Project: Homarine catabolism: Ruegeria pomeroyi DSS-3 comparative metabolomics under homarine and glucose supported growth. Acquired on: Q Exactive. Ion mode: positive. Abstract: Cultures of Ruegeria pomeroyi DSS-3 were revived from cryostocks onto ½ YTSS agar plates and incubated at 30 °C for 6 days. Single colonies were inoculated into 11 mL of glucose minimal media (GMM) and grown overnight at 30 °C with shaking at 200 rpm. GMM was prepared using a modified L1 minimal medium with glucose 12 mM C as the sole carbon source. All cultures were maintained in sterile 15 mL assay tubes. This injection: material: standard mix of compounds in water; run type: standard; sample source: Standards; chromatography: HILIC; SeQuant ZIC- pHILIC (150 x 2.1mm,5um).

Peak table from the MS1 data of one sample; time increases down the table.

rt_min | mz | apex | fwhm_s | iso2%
9.69 | 212.1029 | 1.4e5 | 5 | -
9.69 | 230.0957 | 1.3e5 | 18 | -
9.71 | 125.0712 | 6.2e4 | 9 | -
9.72 | 140.0375 | 1.2e5 | 18 | -
9.74 | 98.0844 | 8.0e4 | 14 | -
9.75 | 143.1716 | 1.6e5 | 12 | -
9.75 | 94.0455 | 1.1e5 | 14 | -
9.75 | 132.1820 | 1.1e5 | 6 | -
9.75 | 142.9906 | 9.5e4 | 4 | -
9.75 | 197.1397 | 7.1e4 | 15 | -
9.77 | 94.0656 | 1.1e5 | 20 | -
9.77 | 319.1069 | 7.9e4 | 17 | -
9.77 | 61.0485 | 5.1e4 | 18 | -
9.78 | 142.6375 | 1.7e5 | 11 | -
9.78 | 143.5275 | 1.5e5 | 4 | -
9.80 | 80.0501 | 9.5e4 | 66 | -
9.80 | 123.9315 | 7.6e4 | 19 | -
9.81 | 176.1394 | 9.8e4 | 21 | -
9.81 | 102.0917 | 8.9e4 | 22 | -
9.83 | 205.0901 | 1.2e5 | 22 | -
9.83 | 465.1692 | 1.1e5 | 11 | -
9.86 | 147.0917 | 1.1e5 | 74 | -
9.86 | 84.0450 | 9.2e4 | 18 | -
9.86 | 93.0407 | 6.7e4 | 6 | -
9.87 | 668.2481 | 1.0e5 | 10 | -
9.87 | 126.0550 | 9.9e4 | 11 | -
9.87 | 124.0411 | 5.8e4 | 21 | -
9.89 | 316.1884 | 1.2e5 | 25 | -
9.89 | 127.0729 | 7.2e4 | 43 | -
9.89 | 105.0428 | 6.0e4 | 19 | -
9.90 | 407.1658 | 1.3e5 | 25 | -
9.90 | 261.1210 | 1.2e5 | 35 | -
9.90 | 528.2400 | 8.6e4 | 10 | -
9.95 | 241.1546 | 5.7e4 | 83 | -
9.95 | 235.0804 | 5.4e4 | 17 | -
9.95 | 396.3948 | 3.5e4 | 7 | -
9.96 | 250.0509 | 1.4e5 | 36 | -
9.96 | 112.1124 | 4.7e4 | 6 | -
9.96 | 250.1780 | 3.7e4 | 7 | -
9.98 | 229.1991 | 5.0e4 | 20 | -
9.98 | 187.1442 | 3.6e4 | 5 | -
9.98 | 60.0674 | 3.0e4 | 6 | -
9.98 | 85.0514 | 2.9e4 | 5 | -
9.99 | 60.0582 | 1.6e5 | 28 | -
10.01 | 313.1432 | 5.8e4 | 19 | -
10.01 | 191.1108 | 5.2e4 | 8 | -
10.01 | 252.1443 | 3.9e4 | 7 | -
10.02 | 135.4560 | 5.9e4 | 5 | -
10.04 | 294.2061 | 4.0e4 | 8 | -
10.04 | 62.9825 | 3.5e4 | 15 | -
10.05 | 135.4563 | 1.0e5 | 6 | -
10.05 | 134.6404 | 1.0e5 | 11 | -
10.05 | 120.0242 | 9.0e4 | 11 | -
10.05 | 112.0621 | 8.0e4 | 6 | -
10.05 | 70.0657 | 7.9e4 | 12 | -
10.07 | 102.0666 | 1.6e5 | 4 | -
10.07 | 89.0715 | 1.6e5 | 8 | -
10.07 | 76.0764 | 1.5e5 | 6 | -
10.07 | 103.0871 | 1.2e5 | 9 | -
10.07 | 69.0454 | 1.0e5 | 13 | -
10.07 | 127.0868 | 9.7e4 | 12 | -
10.07 | 117.0662 | 8.7e4 | 6 | -
10.07 | 124.0871 | 8.2e4 | 12 | -
10.07 | 701.2583 | 7.3e4 | 10 | -
10.07 | 114.0664 | 6.9e4 | 14 | -
10.07 | 190.0499 | 6.5e4 | 103 | -
10.07 | 61.0115 | 6.4e4 | 12 | -
10.07 | 126.0665 | 5.7e4 | 8 | -
10.07 | 96.0561 | 4.2e4 | 14 | -
10.07 | 250.9880 | 4.1e4 | 9 | -
10.08 | 159.0765 | 1.1e5 | 14 | -
10.08 | 141.0005 | 9.2e4 | 19 | -
10.08 | 114.0552 | 8.6e4 | 17 | -
10.08 | 241.0296 | 5.2e4 | 32 | -
10.10 | 62.0193 | 7.0e4 | 9 | -
10.10 | 316.1602 | 6.8e4 | 14 | -
10.10 | 270.1482 | 3.7e4 | 19 | -
10.10 | 240.1423 | 3.4e4 | 20 | -
10.10 | 212.1434 | 3.0e4 | 20 | -
10.12 | 294.0665 | 1.7e5 | 15 | -
10.12 | 219.0475 | 1.6e5 | 29 | -
10.12 | 135.0184 | 1.3e5 | 11 | -
10.12 | 91.0507 | 6.7e4 | 77 | -
10.12 | 127.0391 | 5.8e4 | 6 | -
10.12 | 133.0608 | 3.9e4 | 16 | -
10.12 | 182.0480 | 3.8e4 | 29 | -
10.13 | 198.1237 | 8.3e4 | 24 | -
10.13 | 85.0290 | 7.1e4 | 12 | -
10.13 | 139.0488 | 4.4e4 | 12 | -
10.13 | 290.2690 | 4.3e4 | 35 | -
10.13 | 161.0962 | 4.0e4 | 33 | -
10.15 | 355.0668 | 1.2e5 | 12 | -
10.15 | 70.0658 | 6.9e4 | 15 | -
10.15 | 98.0605 | 4.3e4 | 25 | -
10.16 | 531.1897 | 1.2e5 | 13 | -
10.16 | 329.2797 | 3.9e4 | 10 | -
10.16 | 433.1182 | 3.4e4 | 7 | -
10.18 | 343.2953 | 4.6e4 | 18 | -
10.18 | 544.1274 | 4.3e4 | 18 | -
10.18 | 396.3947 | 3.3e4 | 4 | -
10.18 | 580.2014 | 3.2e4 | 16 | -
10.19 | 173.0591 | 1.4e5 | 18 | -
10.19 | 358.1708 | 1.3e5 | 13 | -
10.19 | 300.1651 | 6.4e4 | 12 | -
10.19 | 134.0814 | 5.7e4 | 9 | -
10.19 | 75.0447 | 4.7e4 | 5 | -
10.19 | 175.1231 | 4.3e4 | 38 | -
10.19 | 148.0967 | 3.6e4 | 9 | -
10.19 | 466.0831 | 2.9e4 | 11 | -
10.19 | 87.0640 | 2.5e4 | 10 | -
10.19 | 141.0659 | 2.3e4 | 7 | -
10.21 | 344.1550 | 1.5e5 | 10 | -
10.21 | 410.1323 | 6.2e4 | 12 | -
10.21 | 587.1394 | 3.8e4 | 7 | -
10.21 | 89.0351 | 3.0e4 | 9 | -
10.22 | 195.1222 | 2.0e4 | 10 | -
10.24 | 311.0576 | 1.7e5 | 17 | -
10.24 | 60.0582 | 1.5e5 | 16 | -
10.24 | 295.0600 | 1.5e5 | 20 | -
10.24 | 145.9856 | 3.9e4 | 57 | -
10.24 | 603.1863 | 3.5e4 | 17 | -
10.24 | 140.0567 | 2.5e4 | 8 | -
10.24 | 328.1870 | 2.5e4 | 6 | -
10.24 | 101.0601 | 1.6e4 | 10 | -
10.25 | 113.0461 | 3.3e4 | 15 | -
10.25 | 510.0469 | 3.1e4 | 5 | -
10.25 | 376.1349 | 3.1e4 | 5 | -
10.25 | 597.2275 | 2.9e4 | 6 | -
10.25 | 162.0088 | 2.8e4 | 10 | -
10.25 | 120.0907 | 2.3e4 | 7 | -
10.25 | 115.0505 | 2.2e4 | 7 | -
10.27 | 124.0411 | 3.9e4 | 12 | -
10.27 | 294.2061 | 3.9e4 | 12 | -
10.27 | 199.1692 | 2.1e4 | 6 | -
10.27 | 132.0767 | 1.9e4 | 4 | -
10.28 | 219.0410 | 1.2e5 | 24 | -
10.28 | 488.0654 | 9.0e4 | 12 | -
10.28 | 355.0212 | 3.1e4 | 10 | -
10.28 | 336.3257 | 3.0e4 | 7 | -
10.28 | 211.1694 | 2.6e4 | 10 | -
10.28 | 643.0892 | 2.2e4 | 5 | -
10.28 | 120.0559 | 2.0e4 | 5 | -
10.30 | 602.1839 | 1.4e5 | 27 | -
10.30 | 333.0395 | 1.3e5 | 15 | -
10.30 | 197.0592 | 3.3e4 | 17 | -
10.30 | 136.0758 | 3.1e4 | 12 | -
10.31 | 193.9885 | 8.5e4 | 22 | -
10.31 | 245.0800 | 8.5e4 | 13 | -
10.31 | 92.0597 | 5.1e4 | 17 | -
10.31 | 91.0528 | 4.1e4 | 24 | -
10.31 | 173.1285 | 1.8e4 | 7 | -
10.31 | 91.0615 | 1.6e4 | 7 | -
10.33 | 172.0970 | 2.4e4 | 7 | -
10.33 | 226.0532 | 2.4e4 | 12 | -
10.33 | 127.0616 | 2.0e4 | 6 | -
10.34 | 199.9964 | 1.6e5 | 22 | -
10.34 | 141.0005 | 8.3e4 | 15 | -
10.34 | 389.1020 | 3.9e4 | 23 | -
10.34 | 151.5248 | 2.7e4 | 9 | -
10.36 | 180.0101 | 4.5e4 | 19 | -
10.36 | 260.0550 | 3.9e4 | 10 | -
10.36 | 199.1805 | 2.9e4 | 7 | -
10.36 | 658.2462 | 2.1e4 | 12 | -
10.38 | 131.0816 | 1.7e5 | 15 | -
10.38 | 168.0323 | 1.2e5 | 18 | -
10.38 | 93.0219 | 6.8e4 | 47 | -
10.38 | 88.0511 | 4.0e4 | 20 | -
10.38 | 106.0513 | 3.5e4 | 22 | -
10.38 | 179.0178 | 3.1e4 | 17 | -
10.38 | 449.1635 | 3.0e4 | 34 | -
10.38 | 150.9438 | 2.8e4 | 13 | -
10.38 | 245.0955 | 2.5e4 | 47 | -
10.38 | 244.0929 | 2.3e4 | 11 | -
10.38 | 106.0753 | 2.2e4 | 9 | -
10.38 | 110.0604 | 2.2e4 | 29 | -
10.38 | 116.1072 | 2.2e4 | 12 | -
10.38 | 72.0451 | 2.1e4 | 19 | -
10.39 | 624.1656 | 4.2e4 | 18 | -
10.39 | 150.5608 | 4.0e4 | 13 | -
10.39 | 80.0212 | 3.2e4 | 14 | -
10.39 | 384.3580 | 2.7e4 | 26 | -
10.41 | 187.1442 | 5.3e4 | 30 | -
10.41 | 151.0768 | 5.2e4 | 11 | -
10.41 | 151.1401 | 4.7e4 | 13 | -
10.41 | 108.0812 | 4.2e4 | 27 | -
10.41 | 151.5262 | 3.9e4 | 9 | -
10.41 | 159.0763 | 3.5e4 | 4 | -
10.41 | 154.0445 | 2.6e4 | 14 | -
10.41 | 73.0292 | 2.0e4 | 7 | -
10.42 | 73.0767 | 1.6e5 | 5 | -
10.42 | 76.0764 | 4.9e4 | 17 | -
10.42 | 84.0562 | 4.4e4 | 13 | -
10.42 | 125.1075 | 3.6e4 | 55 | -
10.42 | 536.1651 | 3.0e4 | 92 | -
10.44 | 111.0920 | 1.3e5 | 5 | -
10.44 | 92.0711 | 1.1e5 | 19 | -
10.44 | 124.0870 | 1.0e5 | 5 | -
10.44 | 122.0715 | 9.5e4 | 5 | -
10.44 | 140.0818 | 9.1e4 | 6 | -
10.44 | 150.0777 | 8.6e4 | 5 | -
10.44 | 117.0662 | 8.2e4 | 4 | -
10.44 | 125.0824 | 6.5e4 | 18 | -
10.44 | 126.1029 | 6.2e4 | 6 | -
10.44 | 109.0764 | 4.9e4 | 5 | -
10.44 | 100.0510 | 4.8e4 | 10 | -
10.44 | 252.1441 | 4.2e4 | 35 | -
10.44 | 61.0114 | 2.5e4 | 11 | -
10.44 | 128.0708 | 2.1e4 | 14 | -
10.44 | 199.1693 | 2.1e4 | 44 | -
10.45 | 120.0480 | 1.6e5 | 11 | -
10.45 | 250.1778 | 4.3e4 | 17 | -
10.45 | 256.2634 | 3.2e4 | 26 | -
10.45 | 63.9985 | 3.0e4 | 14 | -
10.45 | 215.9703 | 2.8e4 | 20 | -
10.45 | 195.1221 | 2.5e4 | 19 | -
10.47 | 339.3452 | 8.3e4 | 81 | -
10.47 | 492.3235 | 4.1e4 | 16 | -
10.47 | 118.1229 | 3.9e4 | 45 | -
10.47 | 164.1363 | 3.3e4 | 14 | -
10.47 | 78.0141 | 3.1e4 | 10 | -
10.47 | 222.1124 | 3.1e4 | 41 | -
10.48 | 93.0408 | 4.3e4 | 85 | -
10.48 | 329.2796 | 3.7e4 | 11 | -
10.48 | 274.2739 | 3.0e4 | 78 | -
10.50 | 60.0582 | 1.6e5 | 7 | -
10.50 | 263.0986 | 9.7e4 | 15 | -
10.50 | 220.1332 | 4.4e4 | 95 | -
10.50 | 147.0767 | 2.3e4 | 13 | -
10.50 | 111.0668 | 2.3e4 | 32 | -
10.50 | 474.8936 | 2.2e4 | 17 | -
10.50 | 112.0760 | 2.0e4 | 25 | -
10.51 | 96.0813 | 2.6e4 | 23 | -
10.51 | 85.0515 | 2.5e4 | 17 | -
10.51 | 111.0808 | 1.9e4 | 48 | -
10.51 | 89.1078 | 1.7e4 | 6 | -
10.53 | 207.0723 | 1.6e5 | 11 | -
10.53 | 189.0945 | 7.0e4 | 14 | -
10.53 | 387.1472 | 6.9e4 | 10 | -
10.53 | 387.0190 | 5.7e4 | 14 | -
10.53 | 191.1108 | 4.0e4 | 39 | -
10.53 | 183.0863 | 2.9e4 | 8 | -
10.53 | 180.0867 | 2.8e4 | 14 | -
10.53 | 126.0551 | 2.3e4 | 30 | -
10.53 | 469.9381 | 1.7e4 | 12 | -
10.53 | 227.0502 | 1.6e4 | 6 | -
10.55 | 309.0416 | 7.2e4 | 13 | -
10.55 | 246.0948 | 5.0e4 | 12 | -
10.55 | 246.0822 | 3.5e4 | 16 | -
10.55 | 262.0599 | 2.7e4 | 8 | -
10.55 | 182.0480 | 2.3e4 | 46 | -
10.55 | 387.1345 | 2.1e4 | 5 | -
10.55 | 215.0877 | 1.9e4 | 10 | -
10.56 | 141.0509 | 5.6e4 | 30 | -
10.56 | 283.0454 | 5.2e4 | 15 | -
10.56 | 308.0456 | 2.0e4 | 8 | -
10.56 | 139.1230 | 1.8e4 | 14 | -
10.56 | 160.0968 | 1.7e4 | 18 | -
10.56 | 230.1211 | 1.7e4 | 6 | -
10.56 | 275.1749 | 1.5e4 | 6 | -
10.58 | 221.0421 | 1.1e5 | 15 | -
10.58 | 107.0706 | 2.4e4 | 7 | -
10.58 | 427.1816 | 2.4e4 | 23 | -
10.58 | 464.9973 | 2.3e4 | 8 | -
10.58 | 151.1311 | 2.0e4 | 19 | -
10.58 | 416.1558 | 2.0e4 | 4 | -
10.58 | 213.0932 | 1.8e4 | 25 | -
10.58 | 224.0998 | 1.8e4 | 8 | -
10.58 | 284.0988 | 1.6e4 | 15 | -
10.59 | 124.0413 | 5.8e4 | 20 | -
10.59 | 166.0864 | 2.6e4 | 8 | -
10.59 | 396.9161 | 2.3e4 | 20 | -
10.59 | 147.9837 | 1.7e4 | 33 | -
10.61 | 226.1590 | 2.4e4 | 31 | -
10.61 | 179.1623 | 1.6e4 | 12 | -
10.61 | 193.0949 | 1.5e4 | 31 | -
10.61 | 151.0865 | 1.5e4 | 6 | -
10.62 | 87.0923 | 6.1e4 | 7 | -
10.62 | 154.0974 | 2.5e4 | 15 | -
10.62 | 98.0605 | 2.3e4 | 26 | -
10.62 | 408.1693 | 2.3e4 | 23 | -
10.62 | 136.0870 | 2.2e4 | 14 | -
10.62 | 95.0443 | 2.0e4 | 11 | -
10.62 | 313.1757 | 1.8e4 | 15 | -
10.62 | 169.1085 | 1.5e4 | 7 | -
10.64 | 151.0967 | 2.1e4 | 26 | -
10.64 | 193.1335 | 1.7e4 | 15 | -
10.64 | 155.1179 | 1.7e4 | 7 | -
10.65 | 106.0753 | 2.7e4 | 21 | -
10.65 | 234.1852 | 2.3e4 | 44 | -
10.67 | 60.0673 | 2.5e4 | 7 | -
10.67 | 117.1025 | 2.3e4 | 8 | -
10.67 | 104.0373 | 1.8e4 | 21 | -
10.69 | 420.3320 | 1.6e4 | 11 | -
10.69 | 165.1387 | 1.6e4 | 8 | -
10.70 | 392.0341 | 2.3e4 | 20 | -
10.70 | 174.1125 | 2.0e4 | 7 | -
10.70 | 80.0268 | 1.6e4 | 38 | -
10.72 | 234.0348 | 5.3e4 | 17 | -
10.72 | 198.1488 | 3.5e4 | 15 | -
10.72 | 148.0968 | 2.7e4 | 55 | -
10.72 | 230.0250 | 2.5e4 | 30 | -
10.72 | 120.0907 | 2.2e4 | 24 | -
10.72 | 360.1502 | 2.1e4 | 27 | -
10.72 | 233.1121 | 1.8e4 | 16 | -
10.72 | 180.1019 | 1.6e4 | 14 | -
10.72 | 316.2847 | 1.5e4 | 12 | -
10.73 | 171.0764 | 1.4e5 | 30 | -
10.73 | 370.0523 | 1.3e5 | 34 | -
10.73 | 293.1342 | 5.3e4 | 28 | -
10.73 | 158.0812 | 1.6e4 | 11 | -
10.73 | 411.0659 | 1.6e4 | 7 | -
10.75 | 127.0728 | 5.3e4 | 36 | -
10.75 | 636.2215 | 2.8e4 | 17 | -
10.75 | 170.0424 | 2.3e4 | 18 | -
10.75 | 356.8805 | 1.7e4 | 19 | -
10.75 | 304.2844 | 1.6e4 | 12 | -
10.76 | 229.0879 | 7.5e4 | 13 | -
10.76 | 290.0301 | 4.7e4 | 19 | -
10.76 | 149.0575 | 4.6e4 | 25 | -
10.76 | 109.1015 | 2.6e4 | 36 | -
10.76 | 107.0607 | 2.4e4 | 18 | -
10.76 | 97.0653 | 2.1e4 | 21 | -
10.76 | 101.0602 | 1.5e4 | 22 | -
10.76 | 397.2697 | 1.5e4 | 9 | -
10.78 | 85.0766 | 7.3e4 | 4 | -
10.78 | 504.0251 | 4.6e4 | 29 | -
10.78 | 572.2295 | 2.8e4 | 14 | -
10.78 | 144.1019 | 2.3e4 | 30 | -
10.78 | 124.0758 | 1.7e4 | 45 | -
10.80 | 226.0377 | 1.0e5 | 29 | -
10.80 | 448.0298 | 6.8e4 | 32 | -
10.80 | 87.0922 | 6.2e4 | 5 | -
10.80 | 192.0243 | 3.4e4 | 21 | -
10.80 | 268.0483 | 2.3e4 | 20 | -
10.80 | 95.0189 | 2.3e4 | 34 | -
10.80 | 156.9907 | 1.9e4 | 20 | -
10.80 | 115.0869 | 1.8e4 | 25 | -
10.80 | 256.2273 | 1.7e4 | 18 | -
10.80 | 170.1287 | 1.5e4 | 18 | -
10.81 | 401.1167 | 8.4e4 | 19 | -
10.81 | 337.1241 | 5.0e4 | 22 | -
10.81 | 427.0494 | 3.7e4 | 31 | -
10.81 | 136.0757 | 2.4e4 | 47 | -
10.81 | 193.1588 | 2.2e4 | 46 | -
10.81 | 133.0761 | 2.0e4 | 44 | -
10.83 | 457.1686 | 5.2e4 | 13 | -
10.83 | 251.1237 | 3.9e4 | 26 | -
10.83 | 139.0501 | 2.8e4 | 8 | -
10.83 | 413.2649 | 1.6e4 | 9 | -
10.83 | 115.1233 | 1.5e4 | 10 | -
10.84 | 235.1288 | 6.0e4 | 27 | -
10.84 | 309.1290 | 3.9e4 | 24 | -
10.84 | 148.1121 | 2.4e4 | 27 | -
10.84 | 172.0797 | 1.8e4 | 17 | -
10.84 | 153.0772 | 1.7e4 | 19 | -
10.86 | 136.0618 | 1.6e5 | 90 | -
10.86 | 125.0380 | 6.4e4 | 9 | -
10.86 | 192.0753 | 3.5e4 | 28 | -
10.86 | 359.1482 | 3.1e4 | 17 | -
10.86 | 423.1406 | 2.5e4 | 22 | -
10.86 | 122.5473 | 2.2e4 | 30 | -
10.86 | 213.0505 | 2.2e4 | 30 | -
10.86 | 128.0707 | 1.9e4 | 30 | -
10.86 | 244.0929 | 1.8e4 | 24 | -
10.86 | 142.0863 | 1.8e4 | 45 | -
10.86 | 107.0859 | 1.4e4 | 12 | -
10.87 | 161.0921 | 4.5e4 | 44 | -
10.87 | 88.1126 | 3.1e4 | 46 | -
10.87 | 258.1105 | 1.6e4 | 14 | -
10.89 | 70.0294 | 4.4e4 | 25 | -
10.89 | 155.1067 | 1.5e4 | 9 | -
10.90 | 687.1010 | 4.3e4 | 20 | -
10.90 | 91.0548 | 3.8e4 | 68 | -
10.90 | 350.0750 | 3.7e4 | 36 | -
10.90 | 75.0641 | 3.6e4 | 25 | -
10.90 | 275.1752 | 1.8e4 | 5 | -
10.90 | 244.1908 | 1.8e4 | 32 | -
10.90 | 469.9385 | 1.5e4 | 6 | -
10.92 | 73.0767 | 1.3e5 | 4 | -
10.92 | 87.0922 | 7.3e4 | 5 | -
10.92 | 559.1579 | 4.2e4 | 22 | -
10.92 | 667.1243 | 2.3e4 | 23 | -
10.92 | 186.1854 | 1.8e4 | 24 | -
10.92 | 166.0498 | 1.6e4 | 4 | -
10.93 | 141.0004 | 7.2e4 | 13 | -
10.93 | 675.1050 | 4.7e4 | 20 | -
10.93 | 110.0274 | 4.1e4 | 15 | -
10.93 | 136.0064 | 3.8e4 | 25 | -
10.93 | 162.0087 | 2.6e4 | 35 | -
10.93 | 206.1025 | 2.4e4 | 21 | -
10.93 | 158.0811 | 2.1e4 | 17 | -
10.95 | 125.0380 | 7.6e4 | 8 | -
10.95 | 139.0502 | 3.1e4 | 54 | -
10.95 | 106.0528 | 2.7e4 | 77 | -
10.95 | 155.1178 | 2.1e4 | 34 | -
10.95 | 542.0683 | 1.9e4 | 20 | -
10.97 | 248.1241 | 2.5e4 | 28 | -
10.97 | 217.1070 | 2.3e4 | 52 | -
10.97 | 127.0503 | 1.9e4 | 26 | -
10.97 | 198.1279 | 1.8e4 | 15 | -
